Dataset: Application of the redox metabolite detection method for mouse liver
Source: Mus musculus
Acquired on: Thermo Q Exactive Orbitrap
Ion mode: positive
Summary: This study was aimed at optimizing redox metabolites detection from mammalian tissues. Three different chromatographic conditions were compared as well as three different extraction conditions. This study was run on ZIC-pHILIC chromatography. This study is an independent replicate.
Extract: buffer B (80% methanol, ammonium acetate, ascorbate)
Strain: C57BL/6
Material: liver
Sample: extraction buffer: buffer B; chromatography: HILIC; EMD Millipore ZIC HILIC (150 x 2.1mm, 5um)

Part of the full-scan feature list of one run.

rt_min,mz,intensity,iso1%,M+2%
6.56,294.264,2.6e4,-,-
6.56,444.308,2.6e4,-,-
6.56,159.149,2.5e4,-,-
6.56,186.113,2.2e4,-,-
6.56,288.253,2.1e4,-,-
6.56,189.149,2.1e4,-,-
6.56,149.013,2.1e4,-,-
6.59,112.051,6.9e4,-,-
6.59,244.933,4.4e4,-,-
6.59,116.107,2.8e4,-,-
6.59,285.200,2.3e4,-,-
6.59,322.258,2.2e4,-,-
6.61,222.098,3.0e4,-,-
6.61,193.159,2.7e4,-,-
6.61,405.300,2.4e4,-,-
6.61,425.364,2.4e4,-,-
6.61,290.884,2.3e4,-,-
6.61,181.122,2.2e4,-,-
6.64,119.086,1.0e5,-,-
6.64,170.165,4.7e4,-,-
6.66,155.154,3.1e4,-,-
6.66,140.959,2.8e4,-,-
6.69,229.154,9.2e4,-,-
6.69,205.118,5.7e4,-,-
6.69,408.368,3.1e4,-,-
6.69,168.138,2.8e4,-,-
6.69,160.901,2.8e4,-,-
6.69,404.309,2.6e4,-,-
6.69,126.091,2.5e4,-,-
6.69,445.120,2.4e4,-,-
6.69,251.070,2.0e4,-,-
6.69,270.279,2.0e4,-,-
6.71,261.144,1.1e5,-,-
6.71,187.108,5.7e4,-,-
6.71,245.160,5.4e4,-,-
6.71,135.044,2.2e4,-,-
6.71,759.221,2.1e4,-,-
6.71,153.041,1.9e4,-,-
6.74,168.946,5.5e4,-,-
6.74,274.910,4.1e4,-,-
6.74,143.107,2.9e4,-,-
6.74,217.068,2.3e4,-,-
6.76,322.910,4.0e4,-,-
6.76,250.892,3.7e4,-,-
6.76,266.914,3.2e4,-,-
6.76,270.315,2.8e4,-,-
6.76,426.210,2.4e4,-,-
6.76,123.080,2.3e4,-,-
6.76,131.086,2.2e4,-,-
6.76,183.138,1.8e4,-,-
6.79,175.023,5.6e4,-,-
6.79,218.986,4.0e4,-,-
6.79,136.950,3.6e4,-,-
6.79,162.929,3.4e4,-,-
6.79,210.197,3.4e4,-,-
6.79,367.143,3.0e4,-,-
6.79,279.180,2.1e4,-,-
6.79,218.113,1.8e4,-,-
6.79,227.200,1.8e4,-,-
6.81,234.918,8.1e4,-,-
6.81,197.005,5.2e4,-,-
6.81,329.159,2.3e4,-,-
6.81,319.284,2.2e4,-,-
6.81,378.358,2.1e4,-,-
6.81,169.086,1.8e4,-,-
6.84,282.119,1.5e5,-,-
6.84,148.097,1.4e5,-,-
6.84,119.085,9.8e4,-,-
6.84,139.018,9.4e4,-,-
6.84,188.128,7.5e4,-,-
6.84,233.174,3.7e4,-,-
6.84,316.188,2.6e4,-,-
6.84,400.887,2.0e4,-,-
6.84,361.222,1.9e4,-,-
6.84,81.045,1.7e4,-,-
6.86,127.050,1.2e5,-,-
6.86,220.177,2.9e4,-,-
6.86,194.175,2.8e4,-,-
6.89,164.136,1.8e4,-,-
6.91,186.076,1.9e4,-,-
6.91,108.044,1.8e4,-,-
6.94,158.045,6.0e4,-,-
6.94,197.053,2.8e4,-,-
6.94,549.413,2.3e4,-,-
6.94,807.572,2.1e4,-,-
6.94,417.376,2.1e4,-,-
6.94,157.122,2.0e4,-,-
6.94,191.128,2.0e4,-,-
6.96,175.071,8.9e4,-,-
6.96,304.102,7.8e4,-,-
6.96,244.079,5.4e4,-,-
6.96,217.118,4.3e4,-,-
6.96,212.165,2.8e4,-,-
6.96,388.342,2.7e4,-,-
6.96,192.074,2.3e4,-,-
6.96,346.310,2.2e4,-,-
6.96,200.201,2.0e4,-,-
6.96,304.205,2.0e4,-,-
6.99,177.087,3.9e4,-,-
6.99,390.076,3.6e4,-,-
6.99,301.989,3.1e4,-,-
6.99,195.038,2.6e4,-,-
6.99,173.056,2.4e4,-,-
6.99,116.107,2.3e4,-,-
6.99,444.405,2.3e4,-,-
6.99,877.802,2.1e4,-,-
7.02,202.043,8.7e4,-,-
7.02,305.303,2.8e4,-,-
7.04,162.050,1.4e5,-,-
7.04,304.899,2.8e4,-,-
7.04,326.378,2.7e4,-,-
7.04,268.014,2.3e4,-,-
7.07,368.094,1.3e5,-,-
7.07,240.109,1.2e5,-,-
7.07,221.110,1.1e5,-,-
7.07,240.096,1.0e5,-,-
7.07,232.154,8.0e4,-,-
7.07,185.165,4.5e4,-,-
7.07,190.050,4.4e4,-,-
7.07,204.028,4.4e4,-,-
7.07,176.092,3.7e4,-,-
7.07,221.074,3.5e4,-,-
7.07,275.258,3.4e4,-,-
7.07,237.052,3.1e4,-,-
7.07,405.300,2.9e4,-,-
7.07,214.191,2.8e4,-,-
7.07,168.138,2.7e4,-,-
7.07,308.007,2.6e4,-,-
7.07,230.175,2.5e4,-,-
7.07,243.170,2.5e4,-,-
7.07,154.134,2.0e4,-,-
7.09,77.091,5.1e4,-,-
7.09,177.051,3.7e4,-,-
7.09,220.041,2.5e4,-,-
7.09,111.092,2.4e4,-,-
7.09,373.978,2.3e4,-,-
7.09,759.220,2.2e4,-,-
7.09,142.948,2.1e4,-,-
7.12,288.203,5.1e4,-,-
7.12,135.081,2.8e4,-,-
7.12,256.175,2.2e4,-,-
7.12,224.113,2.0e4,-,-
7.14,122.096,2.0e4,-,-
7.14,101.107,2.0e4,-,-
7.17,262.091,7.2e4,-,-
7.17,612.181,3.4e4,-,-
7.17,236.113,3.1e4,-,-
7.17,332.170,3.1e4,-,-
7.17,535.265,2.9e4,-,-
7.17,277.180,2.8e4,-,-
7.17,247.227,2.6e4,-,-
7.17,616.477,2.4e4,-,-
7.17,174.112,2.4e4,-,-
7.17,184.181,2.1e4,-,-
7.19,284.099,1.5e5,-,-
7.19,306.081,1.1e5,-,-
7.19,322.054,6.0e4,-,-
7.19,439.101,4.6e4,-,-
7.19,348.070,4.5e4,-,-
7.19,830.128,4.4e4,-,-
7.19,340.267,3.0e4,-,-
7.19,123.080,2.9e4,-,-
7.19,378.357,2.8e4,-,-
7.19,685.202,2.7e4,-,-
7.19,181.122,2.7e4,-,-
7.19,445.120,2.6e4,-,-
7.19,234.149,2.6e4,-,-
7.19,787.603,2.6e4,-,-
7.19,496.420,2.6e4,-,-
7.19,260.197,2.4e4,-,-
7.19,276.144,2.2e4,-,-
7.19,250.891,2.0e4,-,-
7.19,483.409,2.0e4,-,-
7.22,808.146,9.1e4,30,-
7.22,601.523,2.9e4,-,-
7.24,152.057,1.1e5,-,-
7.24,185.154,2.6e4,-,-
7.24,600.468,2.2e4,-,-
7.27,254.971,3.5e4,-,-
7.27,189.149,2.4e4,-,-
7.27,206.955,2.3e4,-,-
7.27,285.102,2.2e4,-,-
7.29,334.338,2.8e4,-,-
7.29,238.180,2.7e4,-,-
7.29,273.254,2.6e4,-,-
7.29,425.364,2.4e4,-,-
7.29,654.566,2.2e4,-,-
7.32,172.980,6.0e4,-,-
7.32,257.124,5.5e4,-,-
7.32,824.148,3.6e4,-,-
7.32,168.123,3.1e4,-,-
7.32,280.162,2.8e4,-,-
7.32,215.103,2.8e4,-,-
7.32,115.075,2.6e4,-,-
7.32,156.102,2.5e4,-,-
7.32,158.190,2.2e4,-,-
7.32,125.038,2.1e4,-,-
7.34,192.123,5.2e4,-,-
7.34,471.105,3.0e4,-,-
7.34,360.977,2.9e4,-,-
7.34,200.201,2.1e4,-,-
7.37,291.105,7.0e4,-,-
7.37,306.300,3.1e4,-,-
7.37,131.118,2.8e4,-,-
7.37,191.111,2.4e4,-,-
7.37,169.086,2.3e4,-,-
7.37,160.181,2.1e4,-,-
7.39,133.061,1.3e5,-,-
7.39,250.051,1.2e5,-,-
7.39,115.050,1.1e5,-,-
7.39,115.123,1.0e5,-,-
7.39,155.043,7.0e4,-,-
7.39,121.081,6.8e4,-,-
7.39,537.355,5.6e4,-,-
7.39,163.054,5.0e4,-,-
7.39,117.068,4.9e4,-,-
7.39,90.055,4.7e4,-,-
7.39,509.324,4.0e4,-,-
7.39,557.246,3.6e4,-,-
7.39,314.180,3.5e4,-,-
7.39,127.075,3.3e4,-,-
7.39,159.138,3.2e4,-,-
7.39,218.139,2.9e4,-,-
7.39,184.073,2.7e4,-,-
7.39,124.059,2.7e4,-,-
7.39,206.102,2.6e4,-,-
7.39,96.044,2.0e4,-,-
7.42,139.018,1.0e5,-,-
7.42,119.049,8.8e4,-,-
7.42,116.066,5.2e4,-,-
7.42,610.091,5.2e4,-,-
7.42,270.217,4.0e4,-,-
7.42,276.126,3.4e4,-,-
7.42,159.065,3.1e4,-,-
7.42,876.798,3.0e4,-,-
7.42,549.413,2.8e4,-,-
7.42,242.284,2.8e4,-,-
7.42,234.149,2.8e4,-,-
7.42,125.096,2.8e4,-,-
7.42,185.117,2.7e4,-,-
7.42,130.068,2.6e4,-,-
7.42,155.082,2.5e4,-,-
7.42,632.073,2.1e4,-,-
7.42,116.037,2.0e4,-,-
7.44,160.035,7.3e4,-,-
7.44,75.076,7.2e4,-,-
7.44,116.067,5.6e4,-,-
7.44,266.914,2.7e4,-,-
7.44,109.101,2.6e4,-,-
7.44,121.065,2.2e4,-,-
7.47,247.092,7.6e4,-,-
7.47,200.027,4.3e4,-,-
7.47,111.117,1.8e4,-,-
7.49,226.045,1.3e5,-,-
7.49,145.100,9.5e4,-,-
7.49,248.027,6.5e4,-,-
7.49,143.040,4.4e4,-,-
7.49,191.105,3.5e4,-,-
7.49,287.221,3.3e4,-,-
7.49,752.513,3.1e4,-,-
7.49,164.136,1.9e4,-,-
7.49,284.295,1.8e4,-,-
7.52,174.085,1.0e5,-,-
7.52,330.140,9.8e4,-,-
7.52,323.038,7.5e4,-,-
7.52,329.046,5.4e4,-,-
7.52,236.072,4.7e4,-,-
7.52,253.180,3.6e4,-,-
7.54,189.123,1.3e5,-,-
7.54,147.044,1.2e5,-,-
7.54,218.113,1.1e5,-,-
7.54,210.089,7.7e4,-,-
7.54,440.138,5.9e4,-,-
7.54,202.922,5.2e4,-,-
7.54,118.065,3.5e4,-,-
7.54,117.139,3.2e4,-,-
7.54,126.091,2.9e4,-,-
7.54,197.975,2.9e4,-,-
7.54,304.899,2.8e4,-,-
7.54,326.378,2.7e4,-,-
7.54,305.303,2.7e4,-,-
7.54,471.105,2.6e4,-,-
7.54,227.200,1.8e4,-,-
7.54,187.133,1.8e4,-,-
7.57,175.058,1.2e5,-,-
7.57,152.071,4.4e4,-,-
7.57,155.154,2.4e4,-,-
7.57,116.107,2.3e4,-,-
7.57,81.045,2.2e4,-,-
7.57,239.128,2.2e4,-,-
7.57,137.096,1.9e4,-,-
7.59,236.014,9.2e4,-,-
7.59,177.055,3.8e4,-,-
7.59,138.091,3.1e4,-,-
7.59,96.957,2.5e4,-,-
7.59,188.129,2.5e4,-,-
7.59,131.086,2.2e4,-,-
7.59,338.341,2.0e4,-,-
7.59,79.021,2.0e4,-,-
7.59,270.279,1.9e4,-,-
7.59,212.165,1.9e4,-,-
7.62,186.944,2.6e4,-,-
7.62,205.137,2.2e4,-,-
7.62,164.930,2.1e4,-,-
7.62,522.384,2.1e4,-,-
7.64,218.988,6.1e4,-,-
7.64,206.067,4.0e4,-,-
7.64,162.929,3.3e4,-,-
7.64,103.956,2.5e4,-,-
7.67,276.144,8.6e4,-,-
7.67,270.315,2.4e4,-,-
7.67,118.123,2.1e4,-,-
7.69,234.981,5.4e4,-,-
7.69,240.969,3.4e4,-,-
7.69,173.154,2.9e4,-,-
7.69,425.364,2.3e4,-,-
7.72,140.959,4.1e4,-,-
7.72,366.132,3.7e4,-,-
7.72,217.107,2.6e4,-,-
7.72,180.045,2.0e4,-,-
7.72,177.087,1.8e4,-,-
7.74,212.999,6.7e4,-,-
7.74,122.060,2.5e4,-,-
7.74,410.186,2.3e4,-,-
7.77,132.102,1.2e5,-,-
7.77,339.264,1.2e5,-,-
7.77,122.081,1.2e5,-,-
7.77,270.958,6.1e4,-,-
7.77,229.154,6.0e4,-,-
7.77,138.055,4.6e4,-,-
7.77,128.071,4.6e4,-,-
7.77,80.948,4.4e4,-,-
7.77,189.087,3.2e4,-,-
7.77,183.138,2.2e4,-,-
7.77,686.201,2.1e4,-,-
7.79,220.082,1.9e4,-,-
7.82,405.300,2.9e4,-,-
7.82,222.098,2.4e4,-,-
7.82,202.990,2.2e4,-,-
7.84,238.967,7.3e4,-,-
7.84,332.145,6.3e4,-,-
7.84,304.138,4.3e4,-,-
7.84,354.125,4.0e4,-,-
7.84,232.118,2.4e4,-,-
7.84,122.096,1.9e4,-,-
7.87,203.066,9.5e4,-,-
7.87,371.018,8.2e4,-,-
7.87,162.166,7.7e4,-,-
7.87,173.092,6.5e4,-,-
7.87,162.099,5.9e4,-,-
7.87,288.144,5.2e4,-,-
7.87,190.144,4.8e4,-,-
7.87,185.159,4.7e4,-,-
7.87,226.080,4.5e4,-,-
7.87,260.074,4.2e4,-,-
7.87,340.267,3.9e4,-,-
7.87,261.108,3.2e4,-,-
7.87,393.095,2.9e4,-,-
7.87,288.203,2.9e4,-,-
7.87,210.196,2.8e4,-,-
7.87,173.119,2.6e4,-,-
7.87,761.585,2.6e4,-,-
7.87,215.102,2.6e4,-,-
7.87,355.116,2.4e4,-,-
7.87,279.180,2.3e4,-,-
7.87,288.253,2.1e4,-,-
7.90,243.108,1.5e5,-,-
7.90,162.104,1.4e5,-,-
7.90,349.036,6.2e4,-,-
7.90,332.005,4.0e4,-,-
7.90,185.056,3.1e4,-,-
7.90,464.144,3.1e4,-,-
7.90,412.960,3.0e4,-,-
7.90,251.070,2.6e4,-,-
7.90,293.174,2.1e4,-,-
7.90,378.358,2.0e4,-,-
7.92,284.982,1.5e5,-,-
7.92,162.057,8.2e4,-,-
7.92,332.170,8.0e4,-,-
7.92,832.113,6.6e4,-,-
7.92,396.986,6.3e4,-,-
7.92,162.128,4.1e4,-,-
7.92,200.103,4.0e4,-,-
7.92,364.342,3.2e4,-,-
7.92,225.048,2.9e4,-,-
7.92,99.055,2.7e4,-,-
7.92,135.080,2.6e4,-,-
7.92,157.097,2.5e4,-,-
7.92,200.201,2.2e4,-,-
7.95,307.095,1.3e5,-,-
7.95,102.091,6.3e4,-,-
7.95,244.129,6.0e4,-,-
7.95,283.985,5.2e4,-,-
7.95,139.112,3.9e4,-,-
7.95,854.092,3.5e4,-,-
7.95,278.269,3.1e4,-,-
7.95,289.139,3.0e4,-,-
7.95,109.101,2.7e4,-,-
7.95,226.097,2.6e4,-,-
7.97,163.110,1.6e5,-,-
